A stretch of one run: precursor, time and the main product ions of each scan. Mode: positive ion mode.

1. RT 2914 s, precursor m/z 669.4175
152.9651:9 166.1741:7 237.2181:7 295.1841:12 305.2969:12 368.4351:7 393.4800:8 403.4314:23 407.3205:10 411.3594:9 424.4211:8 491.5357:15 508.4321:9 512.9260:20 515.5352:8 525.1714:9 527.5637:15 534.5032:9 545.6020:17 560.7183:6 605.7000:8 606.4473:14 607.4848:13 609.0602:14 610.3976:6 611.5040:100 612.4097:11 613.3726:34 615.5035:10 618.0295:8 624.4860:33 625.6515:10 637.4410:7 650.5779:7 651.7393:100 652.4526:23

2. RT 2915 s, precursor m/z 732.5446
183.9735:100 184.9650:31 185.9574:11 714.6365:1

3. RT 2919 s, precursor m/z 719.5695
183.9620:100 701.5760:15 719.5801:1

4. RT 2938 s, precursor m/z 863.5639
282.9717:6 505.3458:5 518.6311:8 519.6296:27 520.6849:27 521.6361:42 522.4539:6 523.6282:5 525.0419:6 527.4610:5 536.5652:8 537.6218:28 538.5028:14 539.5792:46 577.6680:5 581.4811:18 599.5928:5 601.9821:5 603.7184:45 608.6849:5 616.2593:5 651.9036:17 652.7437:100 661.3493:5 678.6904:8 700.6003:5 723.6373:8 732.5876:5 769.6070:7 775.5267:5 801.8107:5 803.7050:6 805.6038:11 819.6119:5 835.8519:6 845.7413:50

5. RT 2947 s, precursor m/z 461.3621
83.0726:5 85.0372:33 99.0359:36 113.0151:11 141.0390:74 148.9685:9 155.0060:67 166.9973:3 289.0526:100 301.3598:3 303.0907:87 307.1443:32 321.1711:29 443.4691:5

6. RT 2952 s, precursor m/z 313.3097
93.0695:4 95.0853:16 97.0648:6 97.1010:16 101.0596:8 103.0752:38 107.0855:6 109.1012:12 111.0802:5 111.1165:5 115.0756:4 117.0909:17 121.1014:13 125.0963:11 131.1069:8 135.1169:12 139.1119:11 145.1223:8 149.1324:13 153.1276:10 159.1380:9 163.1483:9 167.1431:7 173.1538:9 177.1641:7 187.1696:9 201.1854:13 205.1951:4 215.2007:13 229.2168:11 243.2321:9 257.2469:10 271.2631:4 294.3151:5 295.3185:9 313.3067:100

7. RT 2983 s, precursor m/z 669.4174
173.1835:4 250.2672:7 251.3001:3 253.1682:3 265.2342:3 286.2601:4 295.3515:4 305.0580:5 340.2619:7 371.3163:2 377.2491:2 403.2143:3 406.3990:3 441.4424:3 445.4734:5 490.8310:3 507.7287:7 529.5853:3 563.5662:2 605.5437:3 606.6149:5 609.0817:4 610.4780:4 611.4481:100 612.3791:3 613.4304:8 618.7006:3 622.6602:3 623.7339:2 625.8188:2 633.7545:6 639.7723:2 641.8752:3 650.7368:7 651.7029:20 652.8705:6

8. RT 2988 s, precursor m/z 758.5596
183.9792:100 184.9713:26 185.9621:9 280.9995:22 282.1478:2 299.0581:4 340.9803:4 355.1578:5 359.0378:2 415.1224:1 429.0693:16 430.1451:3 502.3928:2 503.2407:23 504.1218:4 604.4726:2 617.5657:3 699.5130:1 700.6177:1 740.6433:5 741.4948:1

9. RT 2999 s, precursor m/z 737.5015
130.8540:3 184.0736:74 185.0767:14 221.8662:3 282.0460:3 299.1432:13 317.1534:6 327.1745:16 344.1975:3 345.1841:5 379.0602:3 412.9064:3 549.3173:4 575.7745:3 605.3712:8 639.4406:100 661.4337:5

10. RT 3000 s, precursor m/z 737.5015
173.1263:1 183.9479:9 185.0842:3 345.1518:1 379.3435:1 423.2798:2 453.3688:1 481.2220:2 482.5845:3 483.4565:4 499.3562:2 503.3337:1 510.4090:1 552.5922:2 578.5155:1 581.6153:1 596.9437:2 609.5190:1 639.4908:100 641.2110:1 645.1921:3 664.5832:1 677.5696:2 679.5110:34 693.6149:2 701.5885:1 718.6194:2 719.7021:12 720.8130:5

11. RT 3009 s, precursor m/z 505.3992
177.1415:6 196.0501:2 235.1489:2 241.1681:3 252.2434:3 256.2192:2 262.9413:2 267.2426:3 277.3058:4 283.0847:2 309.3634:2 323.3643:2 343.1310:3 363.4147:2 379.3996:4 393.3656:2 405.4678:3 411.2706:2 415.4874:3 417.1996:4 431.3709:2 434.5280:3 445.5248:13 447.5271:8 459.5088:3 460.5596:2 461.3773:2 470.4775:7 474.3623:3 475.4949:3 487.4772:100 488.4352:20 489.3179:7 496.8078:10 497.5349:4 499.5440:5

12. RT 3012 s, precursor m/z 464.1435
149.0459:11 166.1282:5 166.9520:5 256.2453:5 341.0152:18 342.0177:15 343.0155:100 359.0269:10 360.0269:9 361.0263:67 431.0859:29 447.4305:6

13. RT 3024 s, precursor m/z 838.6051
627.5706:14 639.5579:1 651.6814:8 652.6141:12 653.5825:100 697.5984:5 740.6393:1 780.6343:6 820.7193:3

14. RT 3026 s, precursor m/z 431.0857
311.2938:2 318.9110:3 321.0266:8 341.0408:19 342.0181:16 343.0293:100 344.0289:6 358.9991:2 360.0007:3 361.0295:18 362.1161:1 413.4014:2

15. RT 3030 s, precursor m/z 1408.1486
367.1782:2 685.7371:3 686.7531:3 703.7721:89 704.6840:100 705.6471:19 717.7219:3 718.7250:4 719.6879:1 807.8353:1 886.2151:6 886.9628:59 887.7872:65 888.7091:17

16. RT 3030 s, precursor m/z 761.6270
184.0089:100 185.0495:16 265.8016:2 281.0163:8 282.0963:7 283.0703:13 284.0805:3 294.9826:2 296.2686:3 300.0815:2 333.3114:2 342.0340:3 356.1592:5 415.9591:2 430.1117:4 431.1437:8 432.0485:10 434.3566:2 503.2400:2 504.1000:4 505.2234:8 506.0997:16 507.1259:3 508.6742:2 523.1696:6 547.5641:2 576.5980:21 590.3617:2 592.5381:2 620.5776:4 634.0132:6 664.5657:9 702.5239:17 703.6642:17 743.6659:7 744.5746:3

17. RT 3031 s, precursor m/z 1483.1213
685.6061:2 703.5820:47 717.6393:2 780.5691:80 794.6981:8 883.6566:1 886.7104:1 904.7264:1 963.6095:100 1424.0931:1

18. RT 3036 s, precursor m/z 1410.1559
98.9841:3 104.1069:1 125.0000:8 184.0737:100 185.0772:20 186.0779:10

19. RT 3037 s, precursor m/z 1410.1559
367.2543:2 686.6709:3 687.6610:2 688.7898:1 703.7068:42 704.7368:100 705.7042:99 706.6842:48 707.6611:5 717.7515:2 718.7311:5 719.7201:4 720.6549:2 808.8557:1 886.7053:17 887.7916:60 888.7625:83 889.7292:55 890.7347:7 1350.1407:1

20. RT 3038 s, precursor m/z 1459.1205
685.6853:1 703.6093:49 704.6587:2 717.6578:3 755.9762:5 756.6450:76 770.6450:8 859.8129:1 880.7166:2 886.6892:2 937.7151:2 939.6216:100 940.3639:2 1400.0031:2

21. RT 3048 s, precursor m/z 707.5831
124.9998:2 184.0735:100 185.0771:27 186.0778:19 187.0814:4

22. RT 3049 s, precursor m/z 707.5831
184.0471:100 185.0303:41 186.0392:47 187.0172:12 188.1327:1 583.5497:3 687.7797:1 689.6600:14 690.5842:1 707.5853:3

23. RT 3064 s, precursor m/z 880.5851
184.1103:38 229.2367:5 272.1999:4 281.9383:2 309.2588:7 355.3945:3 476.4251:2 500.8521:4 525.2222:3 538.5782:4 542.3320:3 556.6599:100 568.4921:3 609.7466:10 644.6198:2 653.7582:2 671.0193:2 697.7050:5 706.7712:3 718.7629:17 728.5424:5 743.6152:3 750.7529:2 765.7266:3 768.7673:3 793.7008:18 794.7674:5 804.8004:3 817.3645:3 820.6413:7 821.6761:21 822.9066:4 862.7480:23 863.8961:3 866.0259:2 871.0983:3

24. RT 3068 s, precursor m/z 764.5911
184.0234:14 577.6254:3 578.6670:4 579.6356:19 623.5806:100 666.5351:9 706.6061:65

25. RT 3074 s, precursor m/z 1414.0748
706.7587:100 707.6480:97 708.6090:18 720.6595:13 721.6814:16 722.6732:2 791.7352:1 792.7493:1 889.7104:5 890.6984:7 891.7252:2 1354.1406:4 1355.1064:2

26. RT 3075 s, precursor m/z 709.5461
124.9997:3 184.0735:100 185.0770:34 186.0778:25 187.0813:3

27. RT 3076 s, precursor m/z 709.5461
183.9627:100 184.9801:37 185.9801:23 186.9569:2

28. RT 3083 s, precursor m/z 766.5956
124.9997:3 146.9819:15 184.0734:100 185.0769:12 186.0777:5 561.4878:6 583.4706:11 625.5106:2 668.4592:5 707.4584:1

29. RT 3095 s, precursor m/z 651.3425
137.0766:1 147.0711:1 151.0973:2 159.0362:1 165.0717:1 167.0472:1 171.0898:1 181.1919:2 183.0494:1 187.1098:1 195.1529:1 201.1394:2 227.1429:1 267.2119:2 277.3224:9 294.1040:1 295.2678:88 321.9854:46 341.3910:11 367.3494:2 591.6780:2 595.3725:2 631.5253:1 632.2261:2 632.9622:8 633.7166:17 634.3304:100

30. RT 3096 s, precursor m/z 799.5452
339.3537:3 341.2963:3 433.2545:4 441.2911:1 443.2910:3 459.2867:62 461.2615:100 487.3000:6 600.6617:1 614.6146:2 781.6033:15

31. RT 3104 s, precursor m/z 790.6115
184.0223:50 185.1008:1 552.4164:1 591.6382:2 603.6840:7 604.6937:12 605.6722:71 648.6816:2 649.6454:65 650.5341:1 691.6484:1 692.6464:10 730.6874:5 731.7424:8 732.6623:100 733.3309:2 747.7105:1 772.6823:8

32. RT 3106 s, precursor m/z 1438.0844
706.5980:90 707.5463:2 720.6071:13 732.6124:100 733.6058:2 746.6332:14 791.7407:1 817.7191:1 889.6147:6 915.7106:6 916.6775:1 1379.1764:5

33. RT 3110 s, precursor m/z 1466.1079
732.6088:76 733.6144:100 734.6093:40 746.6042:11 747.6270:16 748.6604:5 817.7290:1 818.7280:2 915.6317:4 916.6860:7 917.7720:3 1405.9437:3 1407.1296:4

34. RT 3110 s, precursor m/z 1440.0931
706.6524:84 707.5944:81 708.5706:15 720.5793:12 721.6066:13 722.6151:2 732.6582:81 733.6019:100 734.5870:18 746.6141:12 747.6258:14 748.6140:3 818.6710:1 889.6705:5 890.6462:6 915.6281:5 916.6490:7 917.6995:2 1380.0455:7 1381.1251:3

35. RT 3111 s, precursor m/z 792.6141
97.8971:1 125.0009:1 146.9820:15 184.0735:100 185.0768:13 186.0784:5 203.1766:1 327.9692:1 378.1612:1 406.8802:1 423.2503:2 587.5059:6 609.4855:26 621.3662:1 651.5302:3 694.4742:3 733.4783:14 773.5867:1

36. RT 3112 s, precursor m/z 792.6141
183.9743:11 184.9863:1 401.3411:1 605.4360:3 606.6168:2 607.6579:6 609.5267:10 610.4719:1 650.6432:2 651.5323:8 652.3035:1 694.5297:4 733.4920:65 734.5906:100 735.4569:2 754.5797:2 755.6033:2 774.5608:5

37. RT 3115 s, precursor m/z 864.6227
522.5791:5 540.5485:100 653.6078:8 679.6794:8 702.5099:12 805.6480:2 806.6233:18 846.6048:3 847.6254:1

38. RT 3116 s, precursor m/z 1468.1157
124.9997:7 143.0778:2 184.0733:100 185.0772:22 186.0778:13 401.1245:2 419.0441:2 426.8510:2 463.4647:2 622.2664:2

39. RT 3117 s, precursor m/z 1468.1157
732.6698:34 733.6580:92 734.6577:100 735.6323:80 736.6415:23 746.7048:6 747.6918:14 748.6938:15 749.7162:11 750.6983:2 818.7817:2 820.7314:1 859.8184:2 916.5664:5 917.7419:6 918.7563:8 919.7257:4 1408.2203:4 1409.1653:7

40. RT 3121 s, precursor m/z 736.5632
125.0000:3 184.0734:100 185.0770:39 186.0777:43 187.0815:11 188.0814:2

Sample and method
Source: Homo sapiens
Instrument: LTQ Orbitrap Velos
Treatment: icMERS-CoV infection
Method: lipidomics, positive mode
Time: 12 hours
Material: Calu-3 2B4 cells
Dataset: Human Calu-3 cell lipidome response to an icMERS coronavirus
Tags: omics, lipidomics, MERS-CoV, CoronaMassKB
